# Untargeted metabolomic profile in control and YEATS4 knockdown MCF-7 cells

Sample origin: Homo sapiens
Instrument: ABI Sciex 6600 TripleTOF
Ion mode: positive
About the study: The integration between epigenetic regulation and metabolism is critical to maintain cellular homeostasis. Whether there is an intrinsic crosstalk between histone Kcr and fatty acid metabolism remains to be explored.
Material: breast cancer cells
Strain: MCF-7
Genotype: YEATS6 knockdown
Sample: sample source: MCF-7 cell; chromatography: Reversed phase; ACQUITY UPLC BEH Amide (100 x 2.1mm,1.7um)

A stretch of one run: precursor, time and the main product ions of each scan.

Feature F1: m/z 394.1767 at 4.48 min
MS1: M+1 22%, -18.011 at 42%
<Mz>42.949 53.026 86.098 98.976 113.063 116.989 132.106 142.035 176.071 236.085 252.056 312.076 334.013 334.152</Mz>
<i>9 9 27 100 18 18 18 27 36 36 27 72 18 18</i>

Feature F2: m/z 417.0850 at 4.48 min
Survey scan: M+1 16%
<Mz>111.020 116.071 130.068 214.955 228.047 258.966 270.053 286.036 286.181 299.973 304.045 312.076 357.117 417.085</Mz>
<i>11 11 11 23 23 23 23 23 23 23 34 23 34 100</i>

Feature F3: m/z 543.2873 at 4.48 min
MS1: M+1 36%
<Mz>60.053 87.046 132.100 136.076 141.998 169.069 182.087 197.865 213.092 269.119 336.182 350.146 376.174 394.175</Mz>
<i>9 19 9 19 9 9 47 9 58 100 19 28 38 19</i>

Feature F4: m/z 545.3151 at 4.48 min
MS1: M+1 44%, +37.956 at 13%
<Mz>70.991 72.081 84.091 238.191 240.104 244.138 258.125 269.126 270.123 299.316 329.212 357.189 504.065 504.201</Mz>
<i>20 20 20 60 100 40 80 40 40 40 40 80 60 40</i>

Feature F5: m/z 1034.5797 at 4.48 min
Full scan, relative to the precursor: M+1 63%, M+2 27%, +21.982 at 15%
<Mz>50.057 105.881 156.173 199.918 240.097 260.708 341.966 370.869 422.045 428.235 448.849 451.112 1012.765 1034.587</Mz>
<i>4 4 4 9 4 4 4 4 4 4 4 4 9 100</i>

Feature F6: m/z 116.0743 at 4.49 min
<Mz>41.960 42.949 44.927 46.009 47.035 47.955 55.019 56.043 57.034 60.050 63.998 70.068 98.075 103.972</Mz>
<i>21 21 21 21 21 21 21 21 50 25 25 100 50 25</i>

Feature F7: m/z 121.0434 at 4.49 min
<Mz>41.040 42.036 43.055 52.018 53.042 53.995 59.066 77.035 78.042 81.048 92.060 103.058 104.059 119.073</Mz>
<i>27 27 41 14 14 14 14 41 68 27 41 41 100 27</i>

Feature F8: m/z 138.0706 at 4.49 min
<Mz>40.022 41.018 42.035 43.030 44.908 57.046 69.049 78.032 82.064 92.050 94.064 96.056 104.038 125.118</Mz>
<i>33 29 33 33 29 29 67 33 33 100 67 67 33 33</i>

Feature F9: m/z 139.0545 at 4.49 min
<Mz>41.041 56.965 66.036 68.050 69.047 70.066 79.035 81.059 93.046 94.055 95.062 97.042 121.041 139.056</Mz>
<i>6 72 25 8 3 6 3 3 100 3 18 6 54 6</i>

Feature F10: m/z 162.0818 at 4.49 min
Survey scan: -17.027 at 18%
<Mz>41.042 56.049 56.967 71.049 81.042 84.046 85.034 99.046 102.059 116.076 118.083 121.044</Mz>
<i>3 37 3 3 3 100 3 4 3 4 3 3</i>

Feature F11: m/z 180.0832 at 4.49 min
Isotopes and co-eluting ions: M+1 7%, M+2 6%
<Mz>45.037 47.979 50.026 56.051 56.965 62.902 78.934 81.073 84.044 89.063 96.061 134.102 137.109 138.068</Mz>
<i>19 9 9 9 100 9 9 9 28 9 46 19 28 28</i>

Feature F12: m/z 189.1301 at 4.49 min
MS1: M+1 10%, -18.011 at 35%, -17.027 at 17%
<Mz>41.923 44.053 54.970 56.966 59.889 60.055 62.980 69.075 70.068 72.044 84.083 86.098 106.968 119.072</Mz>
<i>5 15 5 10 5 5 5 10 15 5 15 100 31 10</i>

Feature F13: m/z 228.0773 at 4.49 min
<Mz>56.971 73.876 83.063 84.997 96.947 98.978 123.081 127.957 182.072 183.076 186.037 208.044 210.070 228.076</Mz>
<i>9 9 19 19 19 19 19 19 19 28 28 19 19 100</i>

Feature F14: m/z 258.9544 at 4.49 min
<Mz>69.035 72.077 90.122 98.979 99.984 100.977 121.867 124.077 125.994 138.028 145.932 147.810 154.935 156.018</Mz>
<i>9 9 9 100 37 9 9 9 9 9 9 9 18 9</i>

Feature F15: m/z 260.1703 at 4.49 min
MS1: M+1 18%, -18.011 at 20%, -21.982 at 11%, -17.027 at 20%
<Mz>83.066 84.046 86.098 98.978 130.052 132.103</Mz>
<i>3 8 9 100 3 3</i>

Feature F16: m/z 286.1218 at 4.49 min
<Mz>56.967 70.066 86.099 98.978 112.927 126.085 147.017 154.081 154.937 172.950 184.950 204.046 241.012 268.022</Mz>
<i>16 23 16 100 16 23 23 39 53 23 39 31 23 31</i>

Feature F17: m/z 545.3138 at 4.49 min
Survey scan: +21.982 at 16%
<Mz>184.081 186.012 188.897 204.040 222.080 223.124 226.130 240.101 245.074 258.118 357.194 428.237 504.030 504.178</Mz>
<i>50 50 50 100 50 50 50 100 100 100 100 100 100 100</i>

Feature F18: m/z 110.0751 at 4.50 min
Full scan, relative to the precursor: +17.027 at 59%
<Mz>41.001 42.035 44.992 45.901 46.959 48.009 48.995 56.051 56.965 67.042 80.969 83.066 93.049 105.116</Mz>
<i>86 86 86 86 86 86 86 100 100 100 100 100 100 100</i>

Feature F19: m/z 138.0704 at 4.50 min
<Mz>41.027 43.019 44.065 65.024 68.052 79.027 92.054 94.065 95.041 96.059 110.063 110.881 120.038 130.986</Mz>
<i>25 21 21 25 25 25 25 50 25 100 25 25 25 25</i>

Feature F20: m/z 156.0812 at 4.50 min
<Mz>50.945 56.055 56.964 60.056 66.034 67.045 72.942 81.044 82.052 83.064 93.046 110.076 114.947 119.072</Mz>
<i>7 7 13 7 7 7 26 13 13 100 33 61 13 13</i>

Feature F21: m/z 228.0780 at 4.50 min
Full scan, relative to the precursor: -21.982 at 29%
<Mz>56.974 64.022 67.055 70.075 81.047 98.975 112.925 126.043 165.063 166.070 182.077 183.076 186.024 228.076</Mz>
<i>6 6 6 6 6 17 12 17 12 12 12 29 17 100</i>

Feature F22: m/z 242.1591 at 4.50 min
<Mz>54.985 83.000 98.978 99.980 111.009 141.041 228.074</Mz>
<i>4 5 100 44 4 11 4</i>

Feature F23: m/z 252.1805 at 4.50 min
<Mz>56.967 67.981 83.977 97.996 98.979 101.061 108.013 122.033 124.045 140.043 142.058 152.041 170.051 188.071</Mz>
<i>100 9 33 14 28 14 23 14 41 54 23 18 88 14</i>

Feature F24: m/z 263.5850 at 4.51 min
<Mz>56.969 67.984 81.999 83.975 98.978 102.971 147.017 160.050 174.022 176.048 186.024 188.069 190.020 204.036</Mz>
<i>17 79 17 12 37 17 46 17 12 12 17 12 17 100</i>

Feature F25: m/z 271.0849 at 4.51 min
<Mz>56.966 72.964 81.997 86.100 98.976 116.989 124.040 140.042 152.076 153.027 170.053 188.065 212.067 230.076</Mz>
<i>6 2 2 3 100 2 2 2 3 10 17 3 2 3</i>

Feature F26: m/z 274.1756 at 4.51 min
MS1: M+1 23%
<Mz>43.056 71.051 83.002 85.030 86.098 97.066 98.979 100.026 101.010 153.033 155.038 156.034 168.094 214.096</Mz>
<i>12 30 18 24 30 12 100 18 12 12 12 12 30 24</i>

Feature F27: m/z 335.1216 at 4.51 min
<Mz>56.967 67.985 98.978 100.042 114.036 116.055 128.054 147.015 159.098 160.048 174.057 186.033 204.038 289.105</Mz>
<i>20 20 13 13 13 20 33 26 13 26 20 20 100 77</i>

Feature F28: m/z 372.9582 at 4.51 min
<Mz>184.950 204.042 214.961 218.954 226.016 244.022 256.982 270.060 289.105 295.062 312.933 313.084 332.033 335.131</Mz>
<i>31 31 78 31 31 100 31 31 31 31 47 31 47 31</i>

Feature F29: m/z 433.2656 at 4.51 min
<Mz>84.082 86.100 104.065 111.117 129.106 130.088 147.116 156.081 244.024 260.207 286.040 332.048 342.064 433.266</Mz>
<i>26 100 13 13 39 26 52 13 52 52 52 26 26 79</i>

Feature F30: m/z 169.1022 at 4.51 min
<Mz>56.967 57.073 61.938 67.047 68.054 77.037 78.037 79.070 83.983 96.045 109.079 121.088 124.078 134.063</Mz>
<i>13 39 13 13 13 26 13 13 13 65 26 26 26 100</i>

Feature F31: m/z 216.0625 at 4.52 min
<Mz>47.043 54.987 56.967 70.066 71.070 72.084 79.055 84.075 84.999 86.103 86.976 87.094 96.045 98.978</Mz>
<i>10 10 10 100 91 10 10 10 19 19 10 10 29 90</i>

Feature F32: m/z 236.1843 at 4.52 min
<Mz>69.067 70.071 71.069 72.089 72.954 84.082 85.892 86.098 98.979 103.055 120.083 124.069 154.081 188.785</Mz>
<i>25 50 50 25 25 25 25 50 50 50 100 50 75 50</i>

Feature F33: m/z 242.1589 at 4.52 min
<Mz>54.985 56.050 86.100 98.976 99.983 141.045</Mz>
<i>3 3 3 100 17 3</i>

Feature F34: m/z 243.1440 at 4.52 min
<Mz>67.990 73.067 74.091 75.880 83.975 86.100 88.107 98.976 99.980 100.982 102.973 104.108 112.006 138.076</Mz>
<i>14 14 14 14 14 28 14 100 42 57 42 28 14 28</i>

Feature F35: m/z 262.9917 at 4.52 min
<Mz>44.901 56.950 70.066 78.979 82.936 83.060 83.959 86.102 87.072 98.976 101.011 104.995 132.106 143.041</Mz>
<i>33 33 33 33 33 33 33 67 33 100 67 67 67 67</i>

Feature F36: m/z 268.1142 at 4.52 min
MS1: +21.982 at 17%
<Mz>56.050 57.036 60.047 60.989 71.056 71.971 73.028 78.108 82.059 93.070 98.980 136.064 137.051 223.990</Mz>
<i>3 5 3 3 3 5 3 3 3 5 5 100 5 10</i>

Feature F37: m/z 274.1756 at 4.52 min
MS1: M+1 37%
<Mz>71.050 83.000 85.029 86.099 95.052 97.073 98.980 106.091 124.055 136.062 165.200 168.089 214.098 233.091</Mz>
<i>100 23 46 35 23 23 35 23 23 35 23 46 58 23</i>

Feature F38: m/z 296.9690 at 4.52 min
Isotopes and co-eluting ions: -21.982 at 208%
<Mz>44.038 86.098 98.976 104.923 111.903 112.927 115.118 120.086 132.095 154.940 172.950 196.952 214.963 224.127</Mz>
<i>8 8 25 17 8 17 8 8 8 25 33 33 100 17</i>

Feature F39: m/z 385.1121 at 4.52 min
<Mz>62.028 69.073 86.098 86.959 99.029 103.998 112.049 150.084 154.937 158.937 286.038 295.219 325.116 385.109</Mz>
<i>33 33 67 33 33 33 67 67 33 33 67 67 100 100</i>

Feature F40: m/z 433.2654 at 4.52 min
<Mz>86.098 129.105 130.093 146.066 147.119 155.086 244.022 259.160 260.207 286.036 302.060 320.013 342.051 433.268</Mz>
<i>80 40 40 40 60 40 100 40 80 60 40 40 60 80</i>

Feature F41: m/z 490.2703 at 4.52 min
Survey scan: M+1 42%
<Mz>57.953 72.087 84.093 100.032 134.091 140.000 143.090 147.087 231.115 242.157 247.116 330.176 359.056 430.036</Mz>
<i>33 33 33 33 33 33 100 33 100 67 67 67 67 67</i>

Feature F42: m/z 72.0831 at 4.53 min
<Mz>41.456 42.034 43.046 44.023 44.954 46.932 49.852 53.653 54.250 55.056 57.063 60.487 69.037 72.084</Mz>
<i>50 100 43 43 43 43 50 50 50 100 50 50 50 50</i>

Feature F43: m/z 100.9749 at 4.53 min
<Mz>41.042 41.958 43.057 45.974 48.918 54.981 56.050 56.971 58.053 59.063 71.062 73.951 83.060 84.046</Mz>
<i>43 100 50 43 43 43 50 43 50 100 50 50 50 100</i>

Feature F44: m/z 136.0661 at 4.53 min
<Mz>43.029 44.057 46.059 55.014 56.049 65.018 67.032 77.021 91.057 92.027 94.045 109.017 119.039 136.067</Mz>
<i>4 4 4 4 4 11 11 4 7 18 7 21 100 34</i>

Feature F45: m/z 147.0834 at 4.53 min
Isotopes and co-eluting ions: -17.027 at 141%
<Mz>41.041 45.914 56.050 58.920 60.085 64.930 65.030 74.064 84.084 87.905 88.046 92.052 93.069 102.928</Mz>
<i>10 10 30 10 20 77 10 10 100 10 10 20 10 30</i>

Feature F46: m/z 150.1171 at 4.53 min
<Mz>44.050 44.981 56.050 61.012 70.066 74.026 84.044 87.027 88.078 102.059 104.056</Mz>
<i>3 2 78 100 6 9 3 7 3 4 3</i>

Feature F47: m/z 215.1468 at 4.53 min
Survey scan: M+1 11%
<Mz>56.052 61.011 70.068 98.976 112.927 154.935</Mz>
<i>3 5 100 10 5 8</i>

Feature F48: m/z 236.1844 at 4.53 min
<Mz>42.923 45.991 55.951 70.068 72.083 81.030 85.016 86.100 98.976 110.038 120.087 124.066 175.977 189.142</Mz>
<i>10 10 10 100 40 20 10 20 10 10 20 49 20 20</i>

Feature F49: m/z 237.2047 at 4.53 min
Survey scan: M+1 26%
<Mz>54.993 58.087 59.046 70.906 72.081 73.083 80.056 81.031 83.014 86.102 98.978 107.063 125.074 146.072</Mz>
<i>12 12 12 12 12 12 12 12 12 12 37 25 100 25</i>

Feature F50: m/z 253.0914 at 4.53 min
<Mz>44.040 56.972 62.928 67.949 70.062 71.941 83.979 84.963 96.089 104.039 108.013 111.091 128.881 171.057</Mz>
<i>33 100 33 33 33 33 33 33 33 33 33 33 67 67</i>

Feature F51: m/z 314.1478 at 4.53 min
<Mz>83.977 86.098 98.979 104.111 125.000 127.005 135.067 141.993 165.826 166.065 183.057 184.078 200.986 214.967</Mz>
<i>19 37 19 56 19 19 19 19 37 37 37 100 56 56</i>

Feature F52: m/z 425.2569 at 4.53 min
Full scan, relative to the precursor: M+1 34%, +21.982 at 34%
<Mz>60.938 70.068 71.957 72.081 86.109 86.963 116.076 116.899 122.030 123.042 132.161 213.131 312.197 384.152</Mz>
<i>5 11 5 11 5 5 5 5 5 5 11 100 11 11</i>

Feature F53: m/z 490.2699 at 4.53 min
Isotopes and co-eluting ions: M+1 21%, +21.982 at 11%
<Mz>86.090 108.108 134.079 155.091 159.189 164.910 165.083 177.088 197.140 203.012 213.129 231.100 311.805 328.052</Mz>
<i>33 33 33 67 33 67 33 33 33 33 33 100 67 67</i>

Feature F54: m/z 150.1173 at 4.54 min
<Mz>44.052 56.052 61.013 70.068 74.027 84.048 87.029 88.079 102.058 104.058</Mz>
<i>3 76 100 6 10 3 8 4 5 4</i>

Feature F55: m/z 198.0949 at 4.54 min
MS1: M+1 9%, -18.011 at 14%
<Mz>54.986 56.051 61.011 71.954 74.027 96.058 98.978 110.075 138.069</Mz>
<i>6 7 7 5 4 44 100 4 52</i>

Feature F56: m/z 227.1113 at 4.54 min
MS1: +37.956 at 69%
<Mz>56.968 68.052 70.067 70.962 82.967 84.050 84.997 86.060 96.060 98.975 103.010 111.074 138.069 140.898</Mz>
<i>14 14 43 14 14 43 58 14 43 100 43 14 43 29</i>

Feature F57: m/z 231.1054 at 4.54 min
<Mz>42.975 54.983 56.051 56.968 59.059 67.046 69.062 70.066 71.953 83.001 84.044 98.978 99.980 130.056</Mz>
<i>7 7 7 21 7 7 7 7 14 14 66 100 21 35</i>

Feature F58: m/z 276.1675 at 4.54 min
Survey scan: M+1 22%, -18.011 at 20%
<Mz>46.066 47.941 50.064 59.002 60.045 65.903 85.010 86.096 98.980 130.056 170.056 179.061 216.095 258.220</Mz>
<i>25 25 25 25 25 25 25 100 50 50 50 50 50 50</i>

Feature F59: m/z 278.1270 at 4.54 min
<Mz>54.892 56.050 63.090 78.975 84.047 98.976 99.978 104.055 113.990 122.065 130.050 144.815 147.080 258.215</Mz>
<i>33 33 33 33 67 100 100 100 33 33 100 67 67 67</i>

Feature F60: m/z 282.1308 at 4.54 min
<Mz>41.036 56.967 67.038 81.048 92.027 98.976 100.044 102.988 112.907 136.070 142.991 150.084 198.981 240.993</Mz>
<i>3 3 3 3 3 100 3 3 3 6 6 73 6 24</i>

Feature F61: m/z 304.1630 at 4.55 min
<Mz>42.017 69.072 74.063 98.976 112.925 116.074 150.088 172.944 184.952 202.939 211.102 258.997 270.943 285.978</Mz>
<i>33 67 100 100 67 67 100 67 67 67 67 67 67 67</i>

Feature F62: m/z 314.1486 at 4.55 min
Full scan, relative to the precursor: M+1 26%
<Mz>70.067 98.975 104.117 125.000 126.024 131.078 137.056 171.117 183.053 184.087 187.922 200.988 213.128 214.956</Mz>
<i>66 33 50 33 33 33 33 33 50 100 33 33 50 66</i>

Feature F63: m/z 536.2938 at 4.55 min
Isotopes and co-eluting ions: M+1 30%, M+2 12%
<Mz>56.026 70.067 86.100 147.064 155.084 201.138 268.181 269.123 281.059 327.215 337.197 355.210 415.055 518.280</Mz>
<i>23 34 23 34 85 34 91 34 100 46 34 64 57 34</i>

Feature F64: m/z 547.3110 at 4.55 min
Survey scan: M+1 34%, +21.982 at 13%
<Mz>72.083 132.106 155.087 171.116 212.112 265.177 283.190 293.165 311.185 354.233 382.221 501.307 536.280 547.310</Mz>
<i>13 13 13 13 26 20 100 20 77 33 76 20 20 52</i>

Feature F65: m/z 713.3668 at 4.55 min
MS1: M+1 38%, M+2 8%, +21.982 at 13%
<Mz>185.099 203.116 267.137 310.157 328.167 346.175 411.201 429.214 447.227 512.266 530.266 548.290 677.339 695.353</Mz>
<i>15 7 7 7 18 11 15 100 26 11 79 15 38 15</i>

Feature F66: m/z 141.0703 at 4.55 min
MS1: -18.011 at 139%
<Mz>54.036 54.987 81.048 82.055 95.063 99.981 123.059</Mz>
<i>3 3 100 11 26 4 13</i>

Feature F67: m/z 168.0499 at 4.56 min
<Mz>43.031 44.050 59.046 69.047 81.046 84.998 95.064 103.058 105.062 108.014 120.087 121.087 122.090 126.028</Mz>
<i>14 34 14 20 100 14 20 27 27 27 34 20 45 27</i>

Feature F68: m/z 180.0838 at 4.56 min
<Mz>41.040 45.034 51.920 56.965 57.072 68.032 98.973 121.090 122.017 129.015 134.104 135.070 136.885 137.112</Mz>
<i>18 53 18 100 18 18 18 18 18 18 18 18 18 35</i>

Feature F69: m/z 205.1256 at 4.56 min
<Mz>55.058 56.965 60.044 72.081 115.056 118.071 132.083 142.069 143.080 144.085 146.064 159.094 163.972 170.069</Mz>
<i>9 15 27 69 12 100 23 15 15 18 87 15 29 12</i>

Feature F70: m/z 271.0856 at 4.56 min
<Mz>45.046 55.982 56.967 86.099 98.979 118.068 124.043 134.060 140.040 153.027 170.053 175.089 198.983 230.079</Mz>
<i>2 2 8 3 100 3 5 3 5 12 21 3 3 7</i>

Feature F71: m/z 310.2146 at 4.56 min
<Mz>98.980 101.059 102.848 108.059 153.031 167.111 170.056 180.067 184.009 188.061 230.073 236.141 254.148 310.218</Mz>
<i>100 25 12 12 37 25 50 50 25 25 25 25 25 25</i>

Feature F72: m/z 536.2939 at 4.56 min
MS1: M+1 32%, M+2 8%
<Mz>70.068 147.066 155.087 221.092 240.175 268.178 269.125 281.059 337.202 355.215 415.049 503.118 518.279 536.299</Mz>
<i>14 27 50 14 14 25 14 43 14 23 26 14 14 100</i>

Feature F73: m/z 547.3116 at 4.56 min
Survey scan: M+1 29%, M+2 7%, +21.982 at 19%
<Mz>70.069 155.089 172.117 212.106 237.131 265.181 268.164 281.052 283.190 311.179 354.228 382.223 536.305 547.306</Mz>
<i>18 18 18 45 18 36 18 18 100 69 59 49 27 70</i>

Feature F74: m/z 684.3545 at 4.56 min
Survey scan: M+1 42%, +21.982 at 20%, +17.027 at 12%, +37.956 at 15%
<Mz>86.096 120.084 146.161 221.096 259.126 277.133 283.185 295.141 355.088 362.223 390.216 408.228 429.103 537.289</Mz>
<i>11 22 11 22 22 44 33 44 22 44 100 22 44 22</i>

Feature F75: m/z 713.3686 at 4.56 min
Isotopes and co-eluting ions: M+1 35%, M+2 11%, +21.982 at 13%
<Mz>203.105 328.159 332.168 346.177 368.199 411.207 429.214 447.227 469.244 512.266 530.266 570.291 677.334 695.345</Mz>
<i>18 18 18 29 18 29 89 18 23 23 100 23 78 29</i>

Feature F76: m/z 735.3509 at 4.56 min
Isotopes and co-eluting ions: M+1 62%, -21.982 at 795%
<Mz>85.985 86.903 135.069 169.992 196.065 257.809 259.160 296.688 299.861 429.217 447.218 512.263 530.275 677.349</Mz>
<i>33 33 33 33 33 33 33 33 33 100 67 67 67 67</i>

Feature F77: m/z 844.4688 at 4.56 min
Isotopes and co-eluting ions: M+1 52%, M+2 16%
<Mz>172.831 198.889 211.045 227.117 368.196 429.208 447.221 518.445 530.272 548.273 570.315 695.360 713.367 735.327</Mz>
<i>20 40 20 20 40 60 60 40 80 80 40 60 100 80</i>

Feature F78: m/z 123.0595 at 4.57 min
<Mz>41.027 41.907 42.035 53.041 56.964 68.052 72.001 76.105 78.040 80.052 81.046 82.055 86.069 87.032</Mz>
<i>31 8 75 23 8 8 8 8 31 100 38 15 8 8</i>

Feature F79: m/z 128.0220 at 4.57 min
<Mz>41.035 42.038 43.006 43.915 44.050 54.015 55.056 55.971 56.890 57.042 66.968 80.051 82.053 110.005</Mz>
<i>3 7 7 3 100 3 10 3 3 3 7 7 7 7</i>

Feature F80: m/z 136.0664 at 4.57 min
<Mz>42.034 43.045 44.978 46.994 49.012 49.945 67.033 73.031 77.013 92.028 94.042 109.018 119.036 136.064</Mz>
<i>5 5 8 3 3 3 5 5 5 8 8 8 100 41</i>

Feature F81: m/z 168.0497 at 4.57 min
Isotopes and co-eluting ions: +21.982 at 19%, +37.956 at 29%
<Mz>43.035 44.050 59.051 60.058 81.043 84.997 94.069 95.059 103.058 104.061 108.013 120.087 122.088 126.022</Mz>
<i>33 83 50 33 66 33 33 33 33 33 66 66 50 100</i>

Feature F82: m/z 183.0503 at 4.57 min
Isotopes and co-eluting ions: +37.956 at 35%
<Mz>44.050 45.035 47.915 56.984 71.952 73.040 83.003 84.004 92.056 98.976 100.983 109.001 111.007 126.027</Mz>
<i>40 40 40 60 40 60 40 40 40 40 80 80 40 100</i>

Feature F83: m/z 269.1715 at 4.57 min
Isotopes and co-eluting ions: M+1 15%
<Mz>83.060 85.029 86.099 93.049 110.076 136.065 137.049 156.079 156.842 163.974 167.966 169.019 178.144 181.986</Mz>
<i>7 4 7 4 100 4 9 19 4 68 4 4 9 4</i>

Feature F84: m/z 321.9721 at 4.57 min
<Mz>56.966 76.022 81.113 98.973 102.848 110.073 111.057 156.088 156.835 163.974 166.920 167.970 172.949 214.962</Mz>
<i>12 12 12 24 12 60 12 12 12 60 12 12 12 100</i>

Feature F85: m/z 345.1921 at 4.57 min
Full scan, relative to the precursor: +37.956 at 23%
<Mz>44.050 47.911 48.900 86.062 115.089 143.086 157.103 161.089 163.974 198.986 214.102 268.885 297.907 304.181</Mz>
<i>75 25 25 50 50 50 50 50 50 50 50 100 50 50</i>

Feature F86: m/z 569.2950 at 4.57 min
<Mz>59.926 79.913 100.085 126.011 126.137 148.010 152.046 155.133 161.095 305.170 422.223 437.990 444.482 569.291</Mz>
<i>3 3 3 3 3 9 3 3 3 6 12 6 6 100</i>

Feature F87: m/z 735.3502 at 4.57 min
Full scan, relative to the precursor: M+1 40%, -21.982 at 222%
<Mz>67.958 111.115 117.050 118.898 119.870 132.831 132.955 135.069 170.106 204.886 308.898 569.298 633.468 691.275</Mz>
<i>20 20 20 20 20 20 20 20 20 20 40 100 40 40</i>

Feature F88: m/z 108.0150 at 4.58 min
<Mz>41.021 43.920 44.053 44.964 45.942 46.058 47.911 49.036 54.060 56.036 58.983 59.891 81.045 93.862</Mz>
<i>86 86 86 86 86 86 86 86 86 86 86 86 100 100</i>

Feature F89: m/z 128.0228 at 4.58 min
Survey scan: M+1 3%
<Mz>42.034 44.051 45.033 66.964</Mz>
<i>3 100 3 4</i>

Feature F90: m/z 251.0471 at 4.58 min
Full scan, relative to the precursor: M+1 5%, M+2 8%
<Mz>44.051 108.016 126.025</Mz>
<i>4 16 100</i>

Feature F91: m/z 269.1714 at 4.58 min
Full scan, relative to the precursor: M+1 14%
<Mz>86.098 108.016 110.075 126.027 137.044 156.085 167.968</Mz>
<i>3 14 43 100 4 8 3</i>
